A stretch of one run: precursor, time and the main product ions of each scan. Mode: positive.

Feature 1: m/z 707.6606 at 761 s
strong (>30%): 417.287 435.287 689.408
medium (5-30%): 251.215 377.271 399.291 400.351 405.236 418.294 436.260 453.245 454.201 631.472 671.394 690.419
weak (<5%): 269.267 349.276 363.158

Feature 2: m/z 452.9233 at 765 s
strong (>30%): 312.370
medium (5-30%): 310.327

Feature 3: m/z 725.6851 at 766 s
strong (>30%): 435.285 453.275
medium (5-30%): 405.295 417.296 418.324 423.292 436.262 454.294 695.219 707.280
weak (<5%): 277.156 399.340 707.593 708.266

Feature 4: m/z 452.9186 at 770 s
strong (>30%): 310.320 435.309
medium (5-30%): 161.043 163.172 170.188 184.216 241.147 251.160 311.293 349.398 355.256 377.219 405.317 406.338 407.267 417.240 418.275 423.280 436.265
weak (<5%): 295.158 399.321 409.216

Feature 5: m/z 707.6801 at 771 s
strong (>30%): 417.311 435.269 689.362 690.415
medium (5-30%): 269.130 295.171 377.243 378.249 389.390 399.264 405.272 418.246 419.265 434.789 436.245 453.253 454.183 587.364 631.475 671.456 688.600 689.869
weak (<5%): 400.235 406.312 423.344 677.179 688.806 705.389

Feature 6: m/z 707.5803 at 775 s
strong (>30%): 417.262 435.290 689.347 690.328
medium (5-30%): 267.130 363.247 377.269 399.267 405.287 418.292 436.300 453.262 454.239 631.307 632.327 671.517 689.957 705.336
weak (<5%): 293.128 423.186 578.271

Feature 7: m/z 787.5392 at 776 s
strong (>30%): 435.291 707.402
medium (5-30%): 251.153 277.169 393.273 399.290 405.252 409.282 417.291 436.302 453.328 505.276 529.313 613.468 615.429 645.388 671.394 689.396 706.527 708.311
weak (<5%): 489.338 757.262

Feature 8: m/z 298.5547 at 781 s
strong (>30%): 100.050 172.178 199.043 203.040 240.141 255.023 256.160 265.243 275.726 279.231 296.260
medium (5-30%): 109.076 185.999 218.021 239.271 257.022 269.084 282.303

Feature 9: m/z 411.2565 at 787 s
strong (>30%): 393.294
medium (5-30%): 173.085 175.137 191.106 215.095 231.051 267.107 323.243 394.283
weak (<5%): 192.128 265.157 391.289

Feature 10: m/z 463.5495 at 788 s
strong (>30%): 355.197 356.221
medium (5-30%): 182.990 265.305 268.140 305.145 324.933 327.035 336.240 339.167 340.081 347.111 352.971 392.992 393.888 403.162 404.286 407.130 408.239 417.141 419.148 423.048 444.298 445.281 446.263 447.442 453.686 454.803

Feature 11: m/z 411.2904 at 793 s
strong (>30%): 393.287
medium (5-30%): 173.095 191.132 201.065 215.117 231.123 267.151 269.249 283.155 309.144 323.169 327.198 365.239 375.296 391.213 392.084 394.273
weak (<5%): 213.125 271.181 285.201 287.217

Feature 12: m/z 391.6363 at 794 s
strong (>30%): 198.982
medium (5-30%): 191.169 200.048 200.967 212.999 240.982 267.046 295.069 309.092 321.015 335.089 373.107
weak (<5%): 255.042 281.110

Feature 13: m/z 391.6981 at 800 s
strong (>30%): 198.997
medium (5-30%): 149.041 177.140 191.189 200.020 213.035 225.073 227.072 241.002 263.174 265.040 267.108 275.172 279.047 281.012 289.207 303.227 307.054 307.247 309.157 321.141 322.188 335.153 347.258 348.203 373.161 375.144 376.201

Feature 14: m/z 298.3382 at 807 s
strong (>30%): 189.084 240.994 242.090 252.126 262.240 279.255 279.959 281.115
medium (5-30%): 113.101 142.960 144.053 145.085 150.178 156.147 158.115 210.075 212.893 229.287 242.236 254.298 265.270 268.164 276.209 282.022

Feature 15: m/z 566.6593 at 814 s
strong (>30%): 341.303 387.250 387.742 388.196
medium (5-30%): 342.278 359.272 388.713 389.259 415.221 507.175

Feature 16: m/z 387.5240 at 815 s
strong (>30%): 341.289
medium (5-30%): 240.994 246.965 254.103 255.135 267.210 342.308
weak (<5%): 242.957

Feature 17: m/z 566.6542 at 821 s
strong (>30%): 551.341
medium (5-30%): 313.203 327.181 341.290 357.170 387.236 387.710 388.174 397.127 548.450
weak (<5%): 342.313 359.201 463.299 507.175

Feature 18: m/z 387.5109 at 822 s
strong (>30%): 341.276
medium (5-30%): 123.152 166.991 180.897 213.148 226.009 227.173 238.837 241.054 247.037 253.036 254.145 255.053 267.224 296.270 325.377 327.121 331.099 342.294 345.003 362.834 368.388 369.149
weak (<5%): 132.051 217.143 272.834 299.134 343.142

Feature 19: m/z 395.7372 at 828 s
strong (>30%): 269.193 293.207 311.222 377.280
medium (5-30%): 199.143 237.144 241.160 251.204 253.177 268.189 271.152 283.260 294.232 307.228 312.209 325.217 335.251 378.286
weak (<5%): 209.139 215.152 267.202 270.220 297.151 326.240 337.323

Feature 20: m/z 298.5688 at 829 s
strong (>30%): 150.056 159.178 184.959 221.147 252.929 257.209 268.214 279.145 280.208 292.241
medium (5-30%): 195.084 239.084 252.741

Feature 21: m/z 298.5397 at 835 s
strong (>30%): 100.078 114.147 151.090 154.959 183.146 187.045 197.990 199.116 213.053 219.197 225.022 228.959 229.897 237.053 239.178 245.116 247.053 250.896 251.086 255.084 256.959 268.276 270.241 279.146 295.307
medium (5-30%): 256.268

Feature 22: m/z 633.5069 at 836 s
strong (>30%): 461.223 475.307 575.255 601.265 613.483 616.523 631.392
medium (5-30%): 186.991 321.183 328.085 357.045 377.169 393.172 437.235 500.207 551.360 587.306 589.464 590.495 599.459 600.282 613.235 613.898 614.325 614.558 615.393 615.603 617.378

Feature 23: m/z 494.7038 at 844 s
strong (>30%): 270.297 283.129 477.323
medium (5-30%): 171.092 256.319 258.957 265.176 298.214 340.283 353.206 354.178 367.225 381.094 387.170 413.337 433.209 434.328 439.179 447.204 448.229 454.087 455.219 459.141 472.348 474.045 476.220 478.341 479.359

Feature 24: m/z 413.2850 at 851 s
strong (>30%): 301.095
medium (5-30%): 170.940 188.973 287.176 289.964 302.058 341.039 351.332 353.190 357.158 393.265 394.247
weak (<5%): 189.991 355.264 395.224

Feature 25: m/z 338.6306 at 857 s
strong (>30%): 303.294 321.287
medium (5-30%): 111.146 135.140 149.116 163.126 177.105 212.201 226.198 247.208 254.254 304.240 322.306
weak (<5%): 123.167 125.126 165.179 205.187 219.213 233.158 240.256 268.211 282.261

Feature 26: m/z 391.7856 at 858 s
strong (>30%): 149.016 177.178 249.132 267.208 268.169 278.971 289.186 290.141 307.158 321.173 376.245
medium (5-30%): 150.030 167.018 183.144 199.155 213.099 260.125 263.187 279.137 281.142 293.150 308.192 320.214 333.154 347.235 373.225 375.217 377.253

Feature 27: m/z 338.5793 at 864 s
strong (>30%): 303.291 321.285
medium (5-30%): 121.055 125.124 135.135 149.117 151.104 191.109 195.199 205.221 212.141 213.021 219.229 239.044 244.163 247.246 254.158 268.295 304.299 320.151 322.347
weak (<5%): 163.156 198.137 226.208 237.150 240.237 282.349

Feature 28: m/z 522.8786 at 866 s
strong (>30%): 270.333 477.283
medium (5-30%): 283.094 315.080 327.220 339.220 351.302 364.274 365.141 367.223 393.212 394.324 426.210 449.251 461.314 462.214 463.318 465.249 466.202 478.298 482.077 491.173 501.188 503.362 504.336 505.176 506.289 521.136

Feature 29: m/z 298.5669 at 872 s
strong (>30%): 187.022 199.241 212.212 219.115 227.240 228.834 239.198 241.177 251.084 251.897 252.243 255.241 256.022 270.303 279.260 280.207
medium (5-30%): 126.083 157.147 183.989 199.897 211.864 247.240 254.270

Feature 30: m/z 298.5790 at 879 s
strong (>30%): 111.051 158.116 165.147 226.991 265.116 266.303 280.792
medium (5-30%): 141.893 208.215 216.053 229.022 232.957 240.958 271.270 281.307 282.146 294.158
weak (<5%): 256.824

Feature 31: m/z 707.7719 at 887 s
strong (>30%): 429.222 571.316 587.309 593.368 607.337 663.326 690.382 702.315 705.417
medium (5-30%): 285.882 421.165 425.435 431.955 525.140 563.361 569.466 572.447 585.397 639.464 646.402 648.416 662.340 669.471 671.208 689.513 691.326 702.771 703.541

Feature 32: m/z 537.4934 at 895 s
strong (>30%): 255.138 497.206
medium (5-30%): 196.993 213.085 256.112
weak (<5%): 426.130 491.352

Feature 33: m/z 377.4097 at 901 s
strong (>30%): 157.108 159.104 171.130 197.049 251.106 253.183 293.174
medium (5-30%): 129.042 141.072 142.066 143.099 149.070 155.073 172.098 183.140 185.197 195.144 198.175 199.180 209.118 211.155 225.101 237.166 252.199 276.074 283.141 297.217 307.223

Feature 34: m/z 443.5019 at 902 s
strong (>30%): 261.140 315.191 335.201 374.107 399.262 441.366
medium (5-30%): 185.087 197.130 229.154 245.099 274.999 289.147 311.357 316.150 323.306 337.045 375.154 382.137 385.314 400.147 401.148 403.163 424.325 425.045 425.400 426.383 427.298 428.979

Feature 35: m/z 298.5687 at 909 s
strong (>30%): 105.053 113.084 150.151 154.927 169.147 170.914 199.834 221.147 251.147 253.113 261.147 264.147 265.209 269.241 278.022 279.066
medium (5-30%): 100.131 111.084 218.928 219.215 220.114 228.206 250.741 268.210 272.865 282.959
weak (<5%): 237.079

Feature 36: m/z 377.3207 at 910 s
strong (>30%): 249.164 251.153 293.158 307.183
medium (5-30%): 157.094 159.119 171.137 183.159 185.141 195.113 197.135 209.111 211.206 213.128 223.130 225.125 227.133 237.137 250.190 252.160 253.184 265.174 275.120 279.182 283.175 297.190 318.034 319.116

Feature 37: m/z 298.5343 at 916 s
strong (>30%): 113.115 125.052 135.178 199.897 238.210 254.115 268.190 280.084
medium (5-30%): 154.968 186.985 193.990 206.208 208.020 238.740 251.958 279.270 281.053 283.116
weak (<5%): 255.166

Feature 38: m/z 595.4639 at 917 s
strong (>30%): 313.162
medium (5-30%): 255.095 271.121 314.145 509.201 510.232
weak (<5%): 213.004 375.101 551.292

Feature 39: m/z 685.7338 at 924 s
strong (>30%): 270.818 320.085 335.366 355.012 371.130 405.201 436.272 444.678 514.347 515.287 565.150 580.462 597.218 602.054 607.115 619.397 640.992 652.522 669.361 683.281 683.434
medium (5-30%): 268.990 371.679 407.053 429.116 489.459 529.335 648.398

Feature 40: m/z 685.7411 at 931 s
strong (>30%): 339.334 487.150 515.306 630.143 645.800 667.409 683.318
medium (5-30%): 287.060 354.980 374.272 429.211 431.147 486.400 503.323 527.429 544.362 558.397 572.334 575.439 583.240 609.327 611.582 615.511 624.150 629.053 644.366 652.334 661.803

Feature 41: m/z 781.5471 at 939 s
strong (>30%): 601.481 602.485 603.392 677.431
medium (5-30%): 337.158 339.169 505.002 505.858 506.507 597.211 599.369 603.555 604.514 605.474 649.828 659.379 672.906 673.415 675.339 676.294 678.363 679.367 690.978 742.887 743.369 770.334 775.397 779.346

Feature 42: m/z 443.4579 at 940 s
strong (>30%): 261.113 315.201 374.099 385.255
medium (5-30%): 145.081 255.211 259.232 262.145 268.115 306.762 309.269 311.308 314.163 316.239 351.678 367.327 383.243 384.258 387.166 395.371 399.190 415.116 417.296 424.411 425.253 426.264 427.202 441.360

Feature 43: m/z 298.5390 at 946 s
strong (>30%): 170.178 194.960 241.146 251.026 270.213
medium (5-30%): 167.116 199.959 220.147 239.205 244.147 257.052 278.960

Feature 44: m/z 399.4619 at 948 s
strong (>30%): 212.239 217.062 299.165 311.204 341.233 381.287
medium (5-30%): 198.992 211.025 218.971 221.211 224.961 235.122 240.233 256.165 258.207 271.127 276.969 300.150 313.177 321.334 327.328 327.773 352.209 356.131 364.335 379.291 380.349 382.384

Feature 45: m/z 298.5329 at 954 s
strong (>30%): 169.147 238.147 241.178 242.240 253.244 255.230 268.210 281.080
medium (5-30%): 150.173 164.051 240.052 243.085 252.841 253.067 254.090 279.272

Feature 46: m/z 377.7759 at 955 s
strong (>30%): 157.108 159.107 171.108 197.102 251.101 253.146 293.190
medium (5-30%): 135.140 142.082 155.138 172.115 183.106 185.198 195.075 199.160 209.087 211.160 223.147 237.162 254.169 265.240 269.177 283.132 294.154 295.168 297.270 307.162 309.181

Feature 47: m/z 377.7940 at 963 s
strong (>30%): 157.049 159.142 171.101 197.135 251.144 253.169 283.218 293.236
medium (5-30%): 129.149 142.043 155.083 183.064 187.087 195.040 209.117 211.180 223.026 224.146 225.189 254.073 265.064 275.063 294.203 295.216 297.223 307.197 320.018 359.297

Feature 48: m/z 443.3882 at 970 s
strong (>30%): 261.116 315.171 374.096 382.402 385.222 399.297 425.213 427.318
medium (5-30%): 169.116 172.959 175.055 185.170 247.085 254.023 271.083 288.098 303.678 311.241 313.157 366.991 375.101 383.246 384.385 396.993 424.358 426.158 433.220 441.310

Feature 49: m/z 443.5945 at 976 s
strong (>30%): 261.050 374.119 385.319 387.139 399.190 425.198 426.121 427.192
medium (5-30%): 189.097 190.053 245.022 262.175 271.102 298.369 315.223 316.210 325.140 329.106 330.193 337.098 372.220 382.308 383.355 395.313 396.286 398.269 424.417 425.834

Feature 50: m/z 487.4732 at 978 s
strong (>30%): 305.135 429.233 445.271 485.315
medium (5-30%): 163.117 259.077 264.173 271.116 287.108 306.174 315.068 318.138 337.080 341.107 343.143 359.141 374.102 386.217 428.252 430.378 439.478 441.211 442.217 443.252 446.173 467.323 469.163 470.282

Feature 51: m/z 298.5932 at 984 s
strong (>30%): 186.897 187.087 199.959 215.147 224.966 280.334
medium (5-30%): 269.239

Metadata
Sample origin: Fungi
Instrument: amaZon X
Study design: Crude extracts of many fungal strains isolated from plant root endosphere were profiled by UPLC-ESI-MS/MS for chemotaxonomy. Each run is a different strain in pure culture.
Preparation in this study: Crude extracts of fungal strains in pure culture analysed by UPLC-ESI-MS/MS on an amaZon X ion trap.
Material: crude extract of pure fungal culture
Setting: root endosphere isolate
Method: UPLC-ESI-MS/MS, amaZon X
Dataset: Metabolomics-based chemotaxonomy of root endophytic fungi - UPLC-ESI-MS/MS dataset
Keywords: Endophytes, Fungi
